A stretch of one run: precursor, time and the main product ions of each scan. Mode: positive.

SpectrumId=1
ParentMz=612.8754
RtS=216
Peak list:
mz=89.0561 | rel=1000
mz=117.0876 | rel=362
mz=133.0826 | rel=840
mz=177.1049 | rel=1000
mz=203.1930 | rel=370
mz=216.9202 | rel=393
mz=221.1381 | rel=366
mz=248.9845 | rel=553
mz=296.1175 | rel=311
mz=296.1917 | rel=346
mz=351.2209 | rel=346
mz=582.3195 | rel=339
mz=611.3284 | rel=825
mz=612.8781 | rel=506

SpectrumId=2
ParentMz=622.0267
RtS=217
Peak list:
mz=89.0536 | rel=72
mz=133.0881 | rel=109
mz=177.1090 | rel=56
mz=193.0473 | rel=152
mz=237.0746 | rel=105
mz=251.9173 | rel=52
mz=254.9209 | rel=54
mz=281.0967 | rel=69
mz=477.9882 | rel=68
mz=506.7845 | rel=53
mz=540.0099 | rel=88
mz=558.9464 | rel=59
mz=620.4196 | rel=140
mz=622.0286 | rel=1000

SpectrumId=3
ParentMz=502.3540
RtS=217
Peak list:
mz=133.0838 | rel=272
mz=147.0964 | rel=264
mz=254.1057 | rel=142
mz=263.1280 | rel=138
mz=389.1964 | rel=169
mz=389.6951 | rel=144
mz=411.6813 | rel=146
mz=415.0995 | rel=151
mz=485.3405 | rel=299
mz=485.3913 | rel=151
mz=486.3455 | rel=138
mz=495.2930 | rel=163
mz=499.2556 | rel=171
mz=502.3584 | rel=1000

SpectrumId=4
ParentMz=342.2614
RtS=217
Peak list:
mz=123.1138 | rel=229
mz=185.1136 | rel=223
mz=203.1292 | rel=105
mz=219.1187 | rel=84
mz=226.1042 | rel=105
mz=243.1408 | rel=102
mz=253.1615 | rel=98
mz=258.0980 | rel=74
mz=260.2127 | rel=119
mz=307.1625 | rel=118
mz=308.2057 | rel=73
mz=309.1682 | rel=87
mz=336.2013 | rel=74
mz=342.2596 | rel=1000

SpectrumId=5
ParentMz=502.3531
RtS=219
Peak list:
mz=131.0693 | rel=233
mz=133.0804 | rel=239
mz=147.0939 | rel=298
mz=178.1075 | rel=218
mz=187.0835 | rel=212
mz=249.1509 | rel=254
mz=263.1780 | rel=203
mz=345.1041 | rel=251
mz=424.0196 | rel=227
mz=485.3317 | rel=608
mz=486.3326 | rel=392
mz=486.3634 | rel=286
mz=500.3423 | rel=265
mz=502.3528 | rel=1000

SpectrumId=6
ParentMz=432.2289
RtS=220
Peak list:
mz=80.0553 | rel=289
mz=89.0574 | rel=188
mz=133.0828 | rel=1000
mz=155.1047 | rel=283
mz=199.1289 | rel=392
mz=228.1216 | rel=387
mz=235.1190 | rel=289
mz=236.1447 | rel=243
mz=239.1599 | rel=193
mz=242.0159 | rel=251
mz=247.0682 | rel=289
mz=311.2080 | rel=193
mz=373.1924 | rel=267
mz=417.2298 | rel=210

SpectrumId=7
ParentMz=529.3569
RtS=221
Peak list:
mz=89.0594 | rel=671
mz=162.1199 | rel=338
mz=163.1624 | rel=315
mz=168.1104 | rel=306
mz=184.0988 | rel=423
mz=280.1721 | rel=360
mz=387.1590 | rel=311
mz=395.2612 | rel=878
mz=449.8394 | rel=423
mz=513.1401 | rel=338
mz=520.7216 | rel=324
mz=526.3807 | rel=1000
mz=527.7963 | rel=396
mz=529.3624 | rel=721

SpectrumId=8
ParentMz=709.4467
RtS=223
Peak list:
mz=133.0814 | rel=944
mz=177.1131 | rel=794
mz=193.0435 | rel=425
mz=219.0642 | rel=234
mz=298.0403 | rel=241
mz=315.1505 | rel=234
mz=449.2122 | rel=272
mz=449.7784 | rel=369
mz=466.2914 | rel=231
mz=485.0601 | rel=231
mz=543.9481 | rel=247
mz=690.5403 | rel=472
mz=695.3517 | rel=625
mz=709.4542 | rel=1000

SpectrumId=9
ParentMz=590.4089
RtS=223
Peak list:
mz=191.1283 | rel=170
mz=239.2336 | rel=141
mz=292.7907 | rel=128
mz=298.8894 | rel=134
mz=367.7281 | rel=206
mz=371.2186 | rel=138
mz=375.1686 | rel=126
mz=401.2027 | rel=136
mz=475.0790 | rel=131
mz=478.9813 | rel=176
mz=520.2767 | rel=126
mz=538.3236 | rel=142
mz=573.3839 | rel=331
mz=590.4078 | rel=1000

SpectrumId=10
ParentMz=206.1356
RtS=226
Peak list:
mz=80.9472 | rel=73
mz=102.0551 | rel=82
mz=163.0735 | rel=61
mz=171.1211 | rel=59
mz=176.9670 | rel=51
mz=179.0330 | rel=46
mz=188.1248 | rel=130
mz=206.1359 | rel=1000

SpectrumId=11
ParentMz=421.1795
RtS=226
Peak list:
mz=149.0264 | rel=243
mz=193.0563 | rel=257
mz=198.1132 | rel=161
mz=211.1138 | rel=197
mz=226.2144 | rel=173
mz=243.1336 | rel=168
mz=293.0989 | rel=150
mz=295.2019 | rel=228
mz=309.1396 | rel=188
mz=374.1631 | rel=195
mz=391.1670 | rel=239
mz=419.1068 | rel=157
mz=419.1652 | rel=217
mz=421.1832 | rel=1000

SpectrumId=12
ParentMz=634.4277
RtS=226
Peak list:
mz=205.1428 | rel=82
mz=270.0335 | rel=63
mz=277.1584 | rel=63
mz=278.8494 | rel=65
mz=293.1906 | rel=89
mz=301.0742 | rel=76
mz=313.1482 | rel=62
mz=405.1410 | rel=60
mz=503.8931 | rel=68
mz=545.2246 | rel=74
mz=617.4116 | rel=131
mz=618.4363 | rel=89
mz=632.0513 | rel=129
mz=634.4354 | rel=1000

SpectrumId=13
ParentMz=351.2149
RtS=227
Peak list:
mz=211.1429 | rel=331
mz=212.1500 | rel=210
mz=229.1663 | rel=279
mz=256.9358 | rel=281
mz=275.1593 | rel=1000
mz=276.1645 | rel=521
mz=287.2026 | rel=542
mz=307.1850 | rel=233
mz=315.2025 | rel=185
mz=316.1870 | rel=312
mz=333.2041 | rel=883
mz=334.2032 | rel=204
mz=349.3091 | rel=194
mz=351.2112 | rel=510

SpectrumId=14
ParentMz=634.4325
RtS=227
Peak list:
mz=86.0939 | rel=196
mz=103.0779 | rel=157
mz=224.1761 | rel=184
mz=240.1313 | rel=155
mz=258.1238 | rel=171
mz=351.1567 | rel=167
mz=361.1662 | rel=310
mz=373.1906 | rel=173
mz=431.2815 | rel=208
mz=560.1028 | rel=165
mz=590.6124 | rel=165
mz=617.4182 | rel=349
mz=632.4156 | rel=220
mz=634.4343 | rel=1000

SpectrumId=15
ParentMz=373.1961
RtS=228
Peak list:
mz=89.0570 | rel=148
mz=197.1282 | rel=144
mz=199.0213 | rel=112
mz=200.0724 | rel=148
mz=245.1474 | rel=144
mz=268.9301 | rel=111
mz=273.0176 | rel=130
mz=311.1884 | rel=127
mz=313.1382 | rel=87
mz=315.1489 | rel=94
mz=332.1176 | rel=134
mz=353.1935 | rel=193
mz=363.9445 | rel=112
mz=373.1917 | rel=1000

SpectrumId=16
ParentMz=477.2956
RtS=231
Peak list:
mz=133.0897 | rel=133
mz=199.1806 | rel=80
mz=219.1388 | rel=116
mz=223.1467 | rel=84
mz=237.0740 | rel=133
mz=245.8818 | rel=99
mz=253.2013 | rel=119
mz=257.0407 | rel=130
mz=277.1033 | rel=92
mz=308.1472 | rel=103
mz=382.3077 | rel=91
mz=386.0932 | rel=83
mz=387.1567 | rel=93
mz=477.2993 | rel=1000

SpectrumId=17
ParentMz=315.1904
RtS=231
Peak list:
mz=109.0970 | rel=224
mz=131.0866 | rel=170
mz=175.1094 | rel=272
mz=177.1651 | rel=272
mz=191.0992 | rel=172
mz=193.1201 | rel=277
mz=211.0962 | rel=209
mz=251.1467 | rel=177
mz=271.1991 | rel=177
mz=297.1831 | rel=207
mz=298.1907 | rel=367
mz=299.2043 | rel=229
mz=304.0919 | rel=234
mz=315.1926 | rel=1000

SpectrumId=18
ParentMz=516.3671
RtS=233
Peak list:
mz=103.0721 | rel=401
mz=117.0877 | rel=307
mz=131.0869 | rel=345
mz=161.1165 | rel=279
mz=175.1326 | rel=275
mz=228.1167 | rel=355
mz=254.1383 | rel=345
mz=289.0759 | rel=303
mz=429.2164 | rel=321
mz=466.0779 | rel=303
mz=499.3437 | rel=836
mz=500.3516 | rel=470
mz=514.3566 | rel=352
mz=516.3736 | rel=1000

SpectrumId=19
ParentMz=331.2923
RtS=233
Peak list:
mz=109.1020 | rel=257
mz=155.1397 | rel=179
mz=163.1077 | rel=172
mz=207.1286 | rel=218
mz=212.1986 | rel=1000
mz=219.1342 | rel=218
mz=226.1037 | rel=181
mz=266.1530 | rel=221
mz=269.1900 | rel=274
mz=283.2163 | rel=225
mz=315.1994 | rel=520
mz=329.1882 | rel=208
mz=329.2137 | rel=169
mz=331.2962 | rel=664

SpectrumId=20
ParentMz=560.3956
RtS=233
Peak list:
mz=103.0300 | rel=233
mz=103.0643 | rel=265
mz=193.0489 | rel=173
mz=211.0597 | rel=175
mz=277.1547 | rel=182
mz=315.1855 | rel=235
mz=353.2129 | rel=271
mz=365.2514 | rel=186
mz=477.2360 | rel=182
mz=525.2730 | rel=193
mz=535.3156 | rel=215
mz=543.3745 | rel=587
mz=558.3406 | rel=215
mz=560.3973 | rel=1000

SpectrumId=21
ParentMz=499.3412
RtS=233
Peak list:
mz=133.0822 | rel=282
mz=156.0745 | rel=135
mz=161.0960 | rel=97
mz=177.1134 | rel=142
mz=193.0245 | rel=101
mz=193.0483 | rel=1000
mz=194.0512 | rel=264
mz=208.0962 | rel=111
mz=237.0727 | rel=362
mz=361.1912 | rel=128
mz=414.2123 | rel=158
mz=420.2331 | rel=108
mz=462.3654 | rel=112
mz=491.2517 | rel=107

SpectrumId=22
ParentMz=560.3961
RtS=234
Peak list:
mz=133.0821 | rel=133
mz=147.1006 | rel=153
mz=263.1802 | rel=121
mz=307.2087 | rel=336
mz=403.9391 | rel=114
mz=411.2116 | rel=151
mz=441.3017 | rel=171
mz=465.1013 | rel=146
mz=480.9964 | rel=133
mz=508.2847 | rel=130
mz=543.3851 | rel=166
mz=544.3654 | rel=149
mz=557.2341 | rel=130
mz=560.3978 | rel=1000

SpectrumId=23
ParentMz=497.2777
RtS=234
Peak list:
mz=89.0563 | rel=433
mz=103.0747 | rel=395
mz=133.0854 | rel=660
mz=193.0513 | rel=1000
mz=194.0597 | rel=365
mz=237.0716 | rel=630
mz=240.0961 | rel=382
mz=253.1181 | rel=357
mz=295.1419 | rel=424
mz=336.1985 | rel=433
mz=452.3320 | rel=466
mz=467.1108 | rel=550
mz=489.2762 | rel=454
mz=495.1740 | rel=416

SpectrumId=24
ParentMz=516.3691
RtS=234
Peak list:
mz=101.0564 | rel=587
mz=131.0689 | rel=452
mz=147.1008 | rel=386
mz=177.0581 | rel=260
mz=226.1084 | rel=293
mz=233.1749 | rel=329
mz=264.1928 | rel=225
mz=319.7021 | rel=270
mz=335.1330 | rel=237
mz=373.1852 | rel=270
mz=421.1176 | rel=270
mz=499.3449 | rel=1000
mz=499.3794 | rel=404
mz=514.3640 | rel=305

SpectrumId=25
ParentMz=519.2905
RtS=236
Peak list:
mz=133.0929 | rel=188
mz=149.0243 | rel=239
mz=166.0851 | rel=478
mz=177.1064 | rel=191
mz=193.0487 | rel=1000
mz=228.1143 | rel=320
mz=237.0781 | rel=750
mz=238.0781 | rel=230
mz=311.1446 | rel=193
mz=316.2191 | rel=287
mz=503.1467 | rel=232
mz=511.2872 | rel=209
mz=517.3856 | rel=303
mz=519.2840 | rel=253

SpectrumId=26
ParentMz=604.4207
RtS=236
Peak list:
mz=88.0458 | rel=500
mz=103.0723 | rel=669
mz=104.0440 | rel=398
mz=133.0995 | rel=331
mz=177.1092 | rel=485
mz=208.1131 | rel=417
mz=249.1640 | rel=583
mz=263.1950 | rel=410
mz=269.0776 | rel=444
mz=297.1476 | rel=372
mz=321.2279 | rel=357
mz=413.1399 | rel=432
mz=580.8122 | rel=462
mz=587.3937 | rel=1000

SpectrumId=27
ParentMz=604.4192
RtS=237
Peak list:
mz=133.0852 | rel=218
mz=147.0959 | rel=214
mz=177.1018 | rel=88
mz=249.1667 | rel=164
mz=263.1672 | rel=123
mz=307.2097 | rel=183
mz=329.1320 | rel=86
mz=461.2415 | rel=110
mz=542.1134 | rel=95
mz=587.3957 | rel=343
mz=588.3913 | rel=204
mz=602.3494 | rel=90
mz=602.4034 | rel=107
mz=604.4215 | rel=1000

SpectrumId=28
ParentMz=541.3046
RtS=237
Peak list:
mz=89.0551 | rel=145
mz=193.0471 | rel=1000
mz=194.0490 | rel=142
mz=203.1448 | rel=145
mz=237.0734 | rel=281
mz=238.9576 | rel=137
mz=297.1557 | rel=140
mz=331.1887 | rel=147
mz=351.1245 | rel=180
mz=369.1456 | rel=263
mz=387.8745 | rel=132
mz=425.0247 | rel=150
mz=498.4906 | rel=236
mz=498.5298 | rel=150

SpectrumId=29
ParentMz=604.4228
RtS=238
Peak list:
mz=89.0569 | rel=208
mz=103.0401 | rel=268
mz=103.0784 | rel=258
mz=133.0815 | rel=242
mz=147.0981 | rel=234
mz=161.0784 | rel=200
mz=173.0646 | rel=229
mz=177.1052 | rel=226
mz=217.0936 | rel=295
mz=249.1500 | rel=237
mz=356.2136 | rel=195
mz=587.4124 | rel=303
mz=588.3920 | rel=211
mz=604.4232 | rel=1000

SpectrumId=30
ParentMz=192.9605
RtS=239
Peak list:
mz=112.9958 | rel=93
mz=129.0067 | rel=30
mz=135.0441 | rel=31
mz=139.0037 | rel=56
mz=140.0108 | rel=50
mz=148.0971 | rel=44
mz=173.9575 | rel=54
mz=174.0911 | rel=45
mz=174.9528 | rel=252
mz=177.1236 | rel=46
mz=192.9631 | rel=1000

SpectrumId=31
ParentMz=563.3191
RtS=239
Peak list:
mz=177.0651 | rel=172
mz=193.0483 | rel=1000
mz=224.0968 | rel=189
mz=226.1089 | rel=191
mz=237.0780 | rel=397
mz=238.0758 | rel=294
mz=251.1572 | rel=199
mz=281.0940 | rel=278
mz=287.1709 | rel=206
mz=294.1978 | rel=182
mz=345.1582 | rel=158
mz=372.2294 | rel=234
mz=387.1694 | rel=163
mz=541.2338 | rel=201

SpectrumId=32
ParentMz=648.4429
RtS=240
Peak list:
mz=118.0542 | rel=480
mz=133.0845 | rel=1000
mz=147.0976 | rel=939
mz=215.1269 | rel=608
mz=237.0657 | rel=561
mz=316.1765 | rel=709
mz=349.1801 | rel=676
mz=377.1213 | rel=507
mz=591.3160 | rel=567
mz=631.4175 | rel=838
mz=635.3809 | rel=500
mz=639.8156 | rel=527
mz=646.0265 | rel=561
mz=646.4355 | rel=642

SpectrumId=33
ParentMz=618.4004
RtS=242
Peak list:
mz=117.0538 | rel=368
mz=133.0811 | rel=142
mz=134.0934 | rel=116
mz=159.0437 | rel=161
mz=177.1189 | rel=123
mz=268.1306 | rel=156
mz=317.1674 | rel=120
mz=394.9539 | rel=125
mz=485.0898 | rel=120
mz=509.9598 | rel=115
mz=513.1860 | rel=123
mz=538.2220 | rel=168
mz=579.2381 | rel=125
mz=618.3996 | rel=1000

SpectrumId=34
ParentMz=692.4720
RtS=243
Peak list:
mz=89.0629 | rel=198
mz=117.0401 | rel=135
mz=117.0490 | rel=161
mz=133.0828 | rel=131
mz=161.0829 | rel=145
mz=191.1238 | rel=183
mz=260.0988 | rel=172
mz=290.9206 | rel=128
mz=374.1638 | rel=131
mz=389.1902 | rel=214
mz=655.1108 | rel=138
mz=676.4264 | rel=175
mz=690.4894 | rel=123
mz=692.4686 | rel=1000

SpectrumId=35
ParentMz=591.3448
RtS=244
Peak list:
mz=177.1113 | rel=24
mz=191.0825 | rel=24
mz=218.1062 | rel=30
mz=233.1285 | rel=103
mz=234.1385 | rel=21
mz=278.1872 | rel=1000
mz=278.2438 | rel=26
mz=279.1922 | rel=192
mz=280.1953 | rel=31
mz=589.3298 | rel=21

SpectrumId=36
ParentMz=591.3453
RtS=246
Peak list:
mz=102.0573 | rel=85
mz=124.0885 | rel=92
mz=131.0744 | rel=71
mz=133.0855 | rel=164
mz=146.0927 | rel=109
mz=168.1017 | rel=89
mz=177.1111 | rel=206
mz=221.1317 | rel=142
mz=233.1274 | rel=142
mz=256.1562 | rel=71
mz=278.1895 | rel=1000
mz=279.1863 | rel=89
mz=569.3168 | rel=81
mz=571.3539 | rel=70

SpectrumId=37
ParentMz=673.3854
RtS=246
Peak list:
mz=144.0770 | rel=284
mz=193.0475 | rel=875
mz=229.0491 | rel=253
mz=238.0790 | rel=278
mz=259.1204 | rel=247
mz=281.0916 | rel=284
mz=306.1274 | rel=275
mz=371.1437 | rel=278
mz=403.3189 | rel=256
mz=459.0443 | rel=244
mz=527.1329 | rel=281
mz=618.3835 | rel=281
mz=661.4445 | rel=259
mz=673.3952 | rel=1000

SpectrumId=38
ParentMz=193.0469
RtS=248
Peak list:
mz=133.0616 | rel=99
mz=135.0446 | rel=82
mz=136.0459 | rel=78
mz=149.0215 | rel=211
mz=193.0497 | rel=1000

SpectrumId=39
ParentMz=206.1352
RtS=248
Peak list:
mz=124.0733 | rel=112
mz=154.9553 | rel=85
mz=170.1154 | rel=84
mz=184.9657 | rel=85
mz=188.1241 | rel=170
mz=189.0854 | rel=269
mz=189.1214 | rel=121
mz=199.9978 | rel=80
mz=206.1375 | rel=1000

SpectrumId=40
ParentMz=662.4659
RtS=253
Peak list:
mz=89.0586 | rel=244
mz=117.0850 | rel=231
mz=147.0651 | rel=176
mz=205.1245 | rel=169
mz=279.1018 | rel=195
mz=287.1638 | rel=167
mz=325.1181 | rel=214
mz=351.2033 | rel=172
mz=390.0875 | rel=206
mz=611.2301 | rel=186
mz=646.4384 | rel=256
mz=660.3347 | rel=294
mz=660.4554 | rel=180
mz=662.4664 | rel=1000

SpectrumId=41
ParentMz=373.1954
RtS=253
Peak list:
mz=88.1079 | rel=110
mz=124.0465 | rel=274
mz=147.1123 | rel=274
mz=153.0865 | rel=174
mz=221.1518 | rel=308
mz=237.1050 | rel=308
mz=273.1582 | rel=278
mz=313.1929 | rel=90
mz=320.9253 | rel=161
mz=329.1723 | rel=331
mz=348.6530 | rel=53
mz=355.1883 | rel=301
mz=371.1891 | rel=528
mz=373.1904 | rel=1000

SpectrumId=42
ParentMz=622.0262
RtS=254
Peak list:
mz=117.0920 | rel=58
mz=191.1237 | rel=50
mz=228.9096 | rel=60
mz=229.9352 | rel=66
mz=287.9382 | rel=86
mz=309.9581 | rel=44
mz=317.1720 | rel=47
mz=475.9885 | rel=48
mz=540.0046 | rel=72
mz=602.4360 | rel=62
mz=619.3074 | rel=47
mz=619.4350 | rel=117
mz=620.3040 | rel=49
mz=622.0276 | rel=1000

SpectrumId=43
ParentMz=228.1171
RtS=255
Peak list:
mz=186.9550 | rel=194
mz=209.1508 | rel=71
mz=221.9671 | rel=78
mz=228.1188 | rel=1000

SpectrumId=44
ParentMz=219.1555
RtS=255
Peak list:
mz=110.0996 | rel=76
mz=127.1091 | rel=729
mz=133.0986 | rel=66
mz=145.1212 | rel=214
mz=163.0865 | rel=42
mz=184.1372 | rel=80
mz=201.1483 | rel=1000
mz=202.1469 | rel=209
mz=219.1578 | rel=73

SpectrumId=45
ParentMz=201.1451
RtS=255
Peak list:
mz=177.9583 | rel=157
mz=182.9879 | rel=179
mz=186.8416 | rel=31
mz=201.1451 | rel=1000

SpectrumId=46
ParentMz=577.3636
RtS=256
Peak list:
mz=89.0585 | rel=562
mz=190.1183 | rel=232
mz=193.0457 | rel=426
mz=219.0840 | rel=184
mz=241.1412 | rel=389
mz=279.1346 | rel=203
mz=285.1828 | rel=174
mz=307.1097 | rel=201
mz=341.2066 | rel=236
mz=342.2101 | rel=371
mz=359.2219 | rel=1000
mz=360.2233 | rel=592
mz=400.2450 | rel=356
mz=577.3641 | rel=307

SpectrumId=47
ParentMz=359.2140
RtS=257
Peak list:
mz=147.0979 | rel=138
mz=163.0692 | rel=115
mz=179.1506 | rel=136
mz=203.1815 | rel=132
mz=277.1782 | rel=223
mz=279.1859 | rel=122
mz=298.1368 | rel=125
mz=299.1649 | rel=1000
mz=308.2130 | rel=117
mz=317.1713 | rel=359
mz=319.2187 | rel=124
mz=341.2100 | rel=413
mz=357.1880 | rel=134
mz=359.2135 | rel=526

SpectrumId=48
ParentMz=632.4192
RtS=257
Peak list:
mz=89.0577 | rel=421
mz=133.0848 | rel=591
mz=155.0958 | rel=185
mz=177.1118 | rel=403
mz=193.0486 | rel=243
mz=237.0801 | rel=218
mz=277.1732 | rel=247
mz=278.1853 | rel=188
mz=306.1346 | rel=180
mz=355.1816 | rel=260
mz=357.1714 | rel=168
mz=359.2146 | rel=1000
mz=400.2461 | rel=215
mz=616.3961 | rel=173

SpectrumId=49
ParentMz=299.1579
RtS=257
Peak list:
mz=147.1145 | rel=50
mz=149.1317 | rel=76
mz=164.9142 | rel=80
mz=185.1260 | rel=94
mz=213.1630 | rel=56
mz=244.1373 | rel=52
mz=253.1976 | rel=58
mz=255.2095 | rel=115
mz=263.0552 | rel=44
mz=271.7782 | rel=56
mz=277.2321 | rel=15
mz=297.1508 | rel=78
mz=299.1563 | rel=1000

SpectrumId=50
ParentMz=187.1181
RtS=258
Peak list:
mz=99.0658 | rel=83
mz=109.1114 | rel=79
mz=145.0886 | rel=53
mz=145.1084 | rel=126
mz=163.1148 | rel=263
mz=169.1549 | rel=102
mz=170.1121 | rel=110
mz=187.1169 | rel=1000

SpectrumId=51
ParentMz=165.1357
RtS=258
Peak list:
mz=82.0467 | rel=39
mz=82.0632 | rel=263
mz=93.0678 | rel=82
mz=95.0832 | rel=56
mz=96.0767 | rel=101
mz=97.0988 | rel=69
mz=111.1149 | rel=534
mz=121.0996 | rel=66
mz=123.1009 | rel=37
mz=136.1009 | rel=70
mz=138.1264 | rel=1000
mz=138.1629 | rel=68
mz=139.1315 | rel=104
mz=165.1343 | rel=302

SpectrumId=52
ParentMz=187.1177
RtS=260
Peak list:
mz=145.9238 | rel=55
mz=146.1026 | rel=116
mz=147.0998 | rel=128
mz=159.0770 | rel=57
mz=163.1125 | rel=229
mz=187.1185 | rel=1000

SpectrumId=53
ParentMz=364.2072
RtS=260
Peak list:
mz=120.0538 | rel=199
mz=121.0968 | rel=240
mz=139.0780 | rel=210
mz=162.1159 | rel=330
mz=183.1046 | rel=189
mz=185.1306 | rel=210
mz=191.0445 | rel=196
mz=214.0724 | rel=222
mz=248.1668 | rel=319
mz=255.1733 | rel=423
mz=316.2018 | rel=1000
mz=347.2499 | rel=314
mz=362.1907 | rel=245
mz=364.2093 | rel=850

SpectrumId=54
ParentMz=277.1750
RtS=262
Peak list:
mz=89.0588 | rel=545
mz=91.0518 | rel=347
mz=171.1099 | rel=381
mz=189.0504 | rel=466
mz=203.0847 | rel=392
mz=218.1101 | rel=426
mz=231.1549 | rel=375
mz=231.1721 | rel=483
mz=233.1374 | rel=472
mz=242.9789 | rel=409
mz=243.0896 | rel=409
mz=262.1164 | rel=426
mz=275.1617 | rel=420
mz=277.1791 | rel=1000

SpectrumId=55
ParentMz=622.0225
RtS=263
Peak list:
mz=89.0617 | rel=817
mz=137.0605 | rel=648
mz=227.9866 | rel=880
mz=290.9215 | rel=908
mz=341.2450 | rel=591
mz=352.9345 | rel=598
mz=374.9673 | rel=648
mz=385.0837 | rel=1000
mz=429.1123 | rel=584
mz=429.2354 | rel=626
mz=459.2042 | rel=683
mz=583.3022 | rel=612
mz=585.2629 | rel=669
mz=620.2731 | rel=943

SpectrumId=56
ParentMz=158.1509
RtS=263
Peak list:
mz=102.0898 | rel=137
mz=158.1525 | rel=1000

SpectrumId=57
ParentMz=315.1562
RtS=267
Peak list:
mz=119.0829 | rel=150
mz=157.0597 | rel=185
mz=163.0291 | rel=152
mz=173.0886 | rel=173
mz=183.1179 | rel=244
mz=187.0762 | rel=734
mz=188.0745 | rel=204
mz=213.0854 | rel=187
mz=253.1902 | rel=158
mz=269.1505 | rel=206
mz=287.1716 | rel=165
mz=295.2252 | rel=163
mz=299.1871 | rel=231
mz=315.1537 | rel=1000

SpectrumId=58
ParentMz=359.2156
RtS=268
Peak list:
mz=159.1175 | rel=209
mz=180.8693 | rel=182
mz=188.0209 | rel=283
mz=192.0939 | rel=217
mz=240.2340 | rel=441
mz=255.2108 | rel=195
mz=293.2205 | rel=283
mz=319.9170 | rel=185
mz=325.1728 | rel=197
mz=341.2024 | rel=1000
mz=341.2422 | rel=212
mz=342.2144 | rel=303
mz=357.2048 | rel=702
mz=359.2129 | rel=707

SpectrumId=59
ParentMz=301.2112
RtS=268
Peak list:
mz=121.0628 | rel=520
mz=127.0781 | rel=829
mz=145.1027 | rel=658
mz=171.1153 | rel=512
mz=193.1192 | rel=447
mz=212.1561 | rel=423
mz=219.1376 | rel=683
mz=229.0837 | rel=585
mz=229.1510 | rel=577
mz=240.2219 | rel=569
mz=275.1627 | rel=715
mz=282.1844 | rel=748
mz=283.0495 | rel=366
mz=284.2236 | rel=1000

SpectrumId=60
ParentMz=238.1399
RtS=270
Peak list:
mz=99.0798 | rel=305
mz=135.1191 | rel=438
mz=162.1085 | rel=325
mz=178.0428 | rel=233
mz=178.1239 | rel=675
mz=179.1908 | rel=265
mz=182.1017 | rel=422
mz=201.1611 | rel=229
mz=219.1757 | rel=237
mz=231.0519 | rel=406
mz=238.1379 | rel=1000

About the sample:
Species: Homo sapiens
Mass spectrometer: maXis
Preparation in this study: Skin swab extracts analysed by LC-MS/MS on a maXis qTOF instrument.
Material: skin swab extract
Title: skin swabs
MassIVE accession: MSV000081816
